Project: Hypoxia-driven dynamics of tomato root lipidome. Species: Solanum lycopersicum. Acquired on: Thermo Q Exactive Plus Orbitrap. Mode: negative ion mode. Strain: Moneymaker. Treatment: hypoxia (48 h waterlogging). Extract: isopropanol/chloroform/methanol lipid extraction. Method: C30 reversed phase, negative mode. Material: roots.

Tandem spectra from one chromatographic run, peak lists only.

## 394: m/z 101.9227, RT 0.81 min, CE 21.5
99.9243 / 100 | 101.9227 / 31

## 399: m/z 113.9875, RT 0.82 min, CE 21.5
68.9942 / 100 | 69.9975 / 90 | 97.9298 / 69 | 113.9874 / 18

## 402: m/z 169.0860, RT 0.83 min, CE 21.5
134.8933 / 100 | 134.8645 / 15 | 125.0961 / 10 | 132.8664 / 4 | 70.8897 / 4 | 169.0858 / 3

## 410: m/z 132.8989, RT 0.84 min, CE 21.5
115.9193 / 100 | 132.8989 / 20 | 100.9320 / 7 | 116.9195 / 3

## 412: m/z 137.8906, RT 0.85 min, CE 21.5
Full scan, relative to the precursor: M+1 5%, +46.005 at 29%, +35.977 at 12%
137.8904 / 100 | 70.0229 / 11 | 99.9245 / 3 | 70.0186 / 3 | 109.8959 / 2

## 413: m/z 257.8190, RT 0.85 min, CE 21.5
214.0831 / 100 | 100.0017 / 42

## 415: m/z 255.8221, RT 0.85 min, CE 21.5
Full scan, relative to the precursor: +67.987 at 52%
71.0234 / 100 | 102.9552 / 34

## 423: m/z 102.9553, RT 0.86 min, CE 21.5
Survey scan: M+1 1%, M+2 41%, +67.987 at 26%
102.9554 / 100 | 74.9604 / 93 | 57.0330 / 41 | 100.9236 / 14 | 92.0556 / 11

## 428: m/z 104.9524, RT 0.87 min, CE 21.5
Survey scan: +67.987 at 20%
104.9523 / 100 | 76.9574 / 88 | 70.0832 / 56 | 70.0788 / 35

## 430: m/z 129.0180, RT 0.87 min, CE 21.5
57.0330 / 100 | 67.0174 / 92 | 85.0277 / 53 | 129.0179 / 35

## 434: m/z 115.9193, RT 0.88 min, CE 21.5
115.9193 / 100 | 99.9243 / 9 | 70.4376 / 2

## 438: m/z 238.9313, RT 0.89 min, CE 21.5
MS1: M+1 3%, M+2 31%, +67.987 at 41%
102.9553 / 100 | 112.9842 / 9 | 94.9235 / 3 | 170.9435 / 2

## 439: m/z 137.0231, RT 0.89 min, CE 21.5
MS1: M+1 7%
137.0231 / 100 | 93.0331 / 3 | 93.0441 / 1 | 108.0201 / 1

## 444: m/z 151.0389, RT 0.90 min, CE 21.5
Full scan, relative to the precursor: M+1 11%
151.0388 / 100 | 92.9265 / 83 | 149.0232 / 37 | 121.0281 / 9 | 107.0488 / 4 | 123.0437 / 2

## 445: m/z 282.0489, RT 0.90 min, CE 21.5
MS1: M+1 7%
282.0490 / 100 | 92.9265 / 3 | 142.9974 / 1 | 150.8855 / 1 | 208.8442 / 1 | 163.0024 / 1 | 94.9236 / 1 | 164.0063 / 1

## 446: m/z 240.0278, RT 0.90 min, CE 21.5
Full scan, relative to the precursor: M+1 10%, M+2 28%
104.9524 / 100 | 240.0277 / 68 | 129.0180 / 62 | 191.0187 / 49 | 204.0506 / 38 | 102.9554 / 33 | 172.0243 / 23 | 205.0342 / 21 | 112.0026 / 17 | 173.0084 / 15 |
103.9586 / 12 | 144.0288 / 11 | 112.9840 / 11 | 208.9854 / 8 | 92.9265 / 7 | 208.0016 / 7 | 156.0292 / 6 | 124.0027 / 4 | 99.0074 / 4 | 85.0278 / 4 |
196.1416 / 3 | 172.9406 / 2 | 51.9573 / 2 | 154.0139 / 2 | 113.9880 / 2 | 142.9975 / 2

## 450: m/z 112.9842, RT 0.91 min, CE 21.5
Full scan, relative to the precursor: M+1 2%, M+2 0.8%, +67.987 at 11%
68.9942 / 100 | 71.0550 / 19 | 112.9839 / 18 | 84.9892 / 8 | 71.0583 / 5

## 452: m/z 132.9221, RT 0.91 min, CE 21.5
115.9193 / 100 | 132.9221 / 21 | 100.9320 / 6 | 116.9194 / 4

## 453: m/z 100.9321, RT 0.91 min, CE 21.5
100.9320 / 100 | 69.9563 / 13

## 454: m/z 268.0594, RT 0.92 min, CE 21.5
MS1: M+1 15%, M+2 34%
92.9265 / 100 | 268.0592 / 77 | 94.9236 / 69 | 152.8825 / 59 | 232.0820 / 49 | 150.8854 / 43 | 210.8417 / 38 | 172.0245 / 28 | 172.0602 / 24 | 61.9868 / 23 |
112.0026 / 15 | 208.8450 / 9 | 129.0179 / 8 | 154.0131 / 7 | 124.0025 / 7 | 208.0004 / 5 | 128.0338 / 5 | 233.0673 / 4 | 214.0725 / 4 | 184.0618 / 4 |
114.0186 / 3 | 111.0068 / 3 | 192.9202 / 3 | 139.9066 / 3 | 88.1250 / 3

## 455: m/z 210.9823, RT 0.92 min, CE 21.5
94.9235 / 100 | 92.9265 / 99 | 210.9823 / 26 | 167.1065 / 14 | 142.9972 / 8 | 173.0081 / 7 | 181.0496 / 6 | 111.0072 / 4 | 152.8827 / 3 | 179.0339 / 2

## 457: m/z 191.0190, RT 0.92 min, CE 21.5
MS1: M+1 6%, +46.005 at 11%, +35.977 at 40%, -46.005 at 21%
129.0180 / 100 | 85.0279 / 15 | 57.0331 / 15 | 99.0072 / 11 | 191.0189 / 8

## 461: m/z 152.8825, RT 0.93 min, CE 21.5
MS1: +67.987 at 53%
94.9236 / 100 | 92.9265 / 53

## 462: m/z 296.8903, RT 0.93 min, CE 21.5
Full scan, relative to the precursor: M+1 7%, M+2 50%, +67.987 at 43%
92.9265 / 100 | 102.9554 / 54 | 94.9236 / 12 | 261.1341 / 10 | 160.9144 / 9 | 228.9030 / 9 | 134.0459 / 7 | 170.9435 / 3 | 96.9206 / 3 | 212.8380 / 2

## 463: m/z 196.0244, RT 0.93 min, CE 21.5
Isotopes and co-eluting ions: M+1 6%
196.0243 / 100 | 181.0007 / 50 | 112.9842 / 22 | 152.0342 / 1

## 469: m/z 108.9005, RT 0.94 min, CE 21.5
69.3765 / 100 | 108.9005 / 83 | 97.2673 / 7 | 102.7730 / 5 | 60.3867 / 5 | 78.8649 / 5 | 65.9242 / 5

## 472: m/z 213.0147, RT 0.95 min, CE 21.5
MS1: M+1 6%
213.0147 / 100 | 197.9911 / 37 | 94.9235 / 10 | 92.9265 / 4 | 128.9581 / 4 | 154.9178 / 3 | 96.9204 / 2 | 169.1222 / 1 | 195.1016 / 1 | 96.9586 / 1 |
198.9927 / 1 | 169.0859 / 1

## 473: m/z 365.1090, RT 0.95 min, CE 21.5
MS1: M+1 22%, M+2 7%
131.0337 / 100 | 103.0386 / 75 | 158.9743 / 41 | 57.0330 / 32 | 277.1227 / 31 | 59.0487 / 29 | 92.9265 / 29 | 115.9193 / 19 | 102.9552 / 18 | 228.9028 / 16 |
329.1225 / 11 | 100.9323 / 9 | 112.9844 / 6 | 347.1300 / 6 | 159.0290 / 6 | 160.9147 / 4 | 131.0705 / 4 | 212.8383 / 4 | 311.1135 / 4 | 94.9235 / 3 |
319.1332 / 3 | 159.0650 / 3 | 170.9432 / 3 | 237.9826 / 2 | 266.1426 / 2 | 302.0858 / 2

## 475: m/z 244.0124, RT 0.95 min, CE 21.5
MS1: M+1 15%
92.9266 / 100 | 102.9552 / 100 | 130.0212 / 94 | 192.0222 / 93 | 129.0178 / 48 | 176.9000 / 38 | 174.0112 / 34 | 206.0380 / 27 | 99.0071 / 16 | 226.1143 / 14 |
241.8307 / 12 | 73.0246 / 11

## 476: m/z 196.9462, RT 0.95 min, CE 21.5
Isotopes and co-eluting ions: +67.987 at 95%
112.9842 / 100 | 165.0180 / 8 | 182.0043 / 6 | 153.0911 / 6 | 129.0545 / 3 | 70.9775 / 3 | 70.9730 / 3

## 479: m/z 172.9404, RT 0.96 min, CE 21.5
99.0072 / 100 | 71.0123 / 81 | 142.9973 / 73 | 112.9866 / 59 | 57.0330 / 50 | 104.9524 / 47 | 73.0279 / 31 | 111.0073 / 29 | 83.0123 / 18 | 72.9916 / 15 |
59.0123 / 13 | 111.0801 / 13 | 85.0279 / 12 | 155.0703 / 11 | 115.0023 / 10 | 137.0233 / 9 | 69.0331 / 8 | 69.9747 / 7 | 87.0072 / 7 | 129.8781 / 6 |
129.0179 / 5 | 129.0908 / 5 | 67.0172 / 5 | 113.0591 / 4 | 96.9585 / 4 | 68.9967 / 4 | 128.8796 / 3 | 101.0229 / 3

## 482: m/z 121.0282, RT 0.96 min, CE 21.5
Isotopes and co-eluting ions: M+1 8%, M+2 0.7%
121.0281 / 100 | 120.9832 / 1 | 121.0679 / 1

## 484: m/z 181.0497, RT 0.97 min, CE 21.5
112.9842 / 100 | 149.0233 / 44 | 181.0497 / 25 | 96.9585 / 5 | 70.0812 / 2

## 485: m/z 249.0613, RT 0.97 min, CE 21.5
112.9842 / 100 | 161.0445 / 6 | 115.0023 / 5 | 99.0073 / 5 | 117.0544 / 5 | 103.0387 / 4 | 180.9716 / 2

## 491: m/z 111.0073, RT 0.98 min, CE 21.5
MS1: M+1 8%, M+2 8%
83.0123 / 100 | 111.0073 / 33 | 55.0173 / 7

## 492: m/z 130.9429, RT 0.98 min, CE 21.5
115.9192 / 100 | 100.9322 / 36 | 113.9249 / 31 | 85.0644 / 28 | 99.9244 / 11 | 87.0437 / 11 | 57.0331 / 6 | 116.9193 / 6 | 59.0124 / 3 | 130.9428 / 3 |
101.9327 / 3 | 101.0594 / 2

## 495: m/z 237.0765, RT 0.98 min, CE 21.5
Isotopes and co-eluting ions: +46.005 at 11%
237.0765 / 100 | 151.0386 / 3 | 94.9235 / 2 | 133.0281 / 2 | 136.0152 / 2 | 93.0328 / 2 | 149.0229 / 1 | 193.0862 / 1 | 147.0801 / 1 | 201.1126 / 1 |
99.0072 / 1 | 222.0171 / 1 | 178.8965 / 1 | 80.9636 / 1 | 92.9267 / 1 | 169.0861 / 1 | 176.8995 / 1 | 193.1220 / 1 | 75.0073 / 1 | 177.0184 / 1

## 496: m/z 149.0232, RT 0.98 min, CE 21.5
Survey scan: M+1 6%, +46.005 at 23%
149.0232 / 100 | 121.0281 / 72 | 122.0316 / 2

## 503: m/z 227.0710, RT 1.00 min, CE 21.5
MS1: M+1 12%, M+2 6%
227.0711 / 100 | 121.0280 / 7 | 183.1382 / 6 | 158.9767 / 4 | 209.1176 / 3 | 99.0073 / 3 | 139.1116 / 3 | 93.0329 / 3 | 183.1019 / 3 | 173.0083 / 2 |
129.0178 / 2 | 165.1276 / 2 | 159.1016 / 1 | 72.9916 / 1 | 111.0074 / 1 | 165.0912 / 1 | 112.9864 / 1 | 115.9189 / 1 | 209.0818 / 1 | 85.0279 / 1 |
181.0863 / 1 | 57.0329 / 1

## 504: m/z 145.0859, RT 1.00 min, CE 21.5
115.9193 / 100 | 145.0858 / 72 | 100.9321 / 41 | 99.0800 / 40 | 116.9194 / 11 | 101.0594 / 6 | 99.9241 / 5 | 101.9323 / 4 | 59.0122 / 3 | 116.9272 / 3 |
83.0486 / 3

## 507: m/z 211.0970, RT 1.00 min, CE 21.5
167.1067 / 100 | 211.0969 / 47 | 193.0855 / 3 | 142.9974 / 3 | 168.1103 / 3 | 139.1119 / 2 | 173.0082 / 2

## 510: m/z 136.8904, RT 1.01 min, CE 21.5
136.8905 / 100 | 93.0331 / 13

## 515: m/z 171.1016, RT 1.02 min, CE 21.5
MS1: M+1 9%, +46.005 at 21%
171.1016 / 100 | 127.0751 / 20 | 102.9553 / 15 | 96.9586 / 6 | 127.1114 / 6 | 83.0123 / 4 | 112.0026 / 3 | 142.0128 / 2 | 153.0908 / 2 | 84.0074 / 1 |
99.0799 / 1 | 125.0960 / 1 | 59.0122 / 1 | 55.0173 / 1 | 126.0184 / 1 | 112.9842 / 1 | 82.0285 / 1 | 71.0484 / 1 | 128.0786 / 1 | 83.0486 / 1 |
98.0230 / 1 | 99.0075 / 1

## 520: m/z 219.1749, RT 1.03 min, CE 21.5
219.1748 / 100 | 129.0179 / 33 | 99.0072 / 21 | 173.0081 / 9 | 111.0073 / 9 | 85.0279 / 7 | 57.0331 / 7 | 112.9867 / 4 | 71.0122 / 2 | 142.9975 / 2 |
73.0280 / 2 | 83.0123 / 2 | 173.1174 / 1 | 101.0229 / 1 | 130.0213 / 1 | 72.9915 / 1

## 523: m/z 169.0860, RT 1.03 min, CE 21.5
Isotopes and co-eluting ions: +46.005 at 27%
125.0958 / 100 | 169.0860 / 40 | 71.0486 / 7 | 134.8936 / 6 | 97.0642 / 5 | 83.0486 / 2 | 123.0798 / 2 | 126.0989 / 2

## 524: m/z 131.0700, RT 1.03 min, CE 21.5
131.0700 / 100 | 115.9193 / 58 | 85.0643 / 40 | 100.9321 / 26 | 99.9242 / 24 | 113.9247 / 21 | 87.0434 / 10 | 116.9194 / 6 | 59.0122 / 5 | 101.0593 / 4 |
103.0750 / 3 | 57.0330 / 2 | 113.0235 / 2 | 96.9437 / 2 | 51.9082 / 2 | 91.0424 / 2 | 65.8872 / 1

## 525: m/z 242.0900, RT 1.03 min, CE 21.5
242.0901 / 100 | 225.1490 / 8 | 129.0178 / 8 | 70.0532 / 6 | 173.0079 / 5 | 191.0185 / 5 | 150.0275 / 4 | 130.0216 / 3 | 174.0111 / 3 | 192.0218 / 3 |
205.0351 / 3 | 151.0346 / 3 | 206.0383 / 2 | 149.0232 / 2 | 181.1588 / 2 | 174.9552 / 2 | 93.0329 / 1 | 210.9810 / 1 | 204.0504 / 1 | 224.0795 / 1 |
85.0278 / 1 | 198.1562 / 1 | 209.9881 / 1 | 99.0071 / 1 | 99.9243 / 1

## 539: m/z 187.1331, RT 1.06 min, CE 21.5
125.0958 / 100 | 187.1327 / 83 | 169.0858 / 11 | 143.1064 / 10 | 129.0540 / 6 | 59.0124 / 5 | 169.1219 / 3 | 126.0992 / 3 | 99.9244 / 3 | 129.0906 / 3 |
141.1275 / 2

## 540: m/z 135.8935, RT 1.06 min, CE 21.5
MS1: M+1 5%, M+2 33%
135.8934 / 100 | 108.0201 / 3 | 108.0439 / 3 | 99.9243 / 2 | 93.0330 / 2

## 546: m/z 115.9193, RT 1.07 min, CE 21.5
115.9193 / 100 | 99.9242 / 11 | 70.5446 / 2

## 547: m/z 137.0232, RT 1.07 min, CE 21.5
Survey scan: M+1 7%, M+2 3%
137.0231 / 100 | 108.0202 / 2 | 93.0330 / 1 | 109.0281 / 1
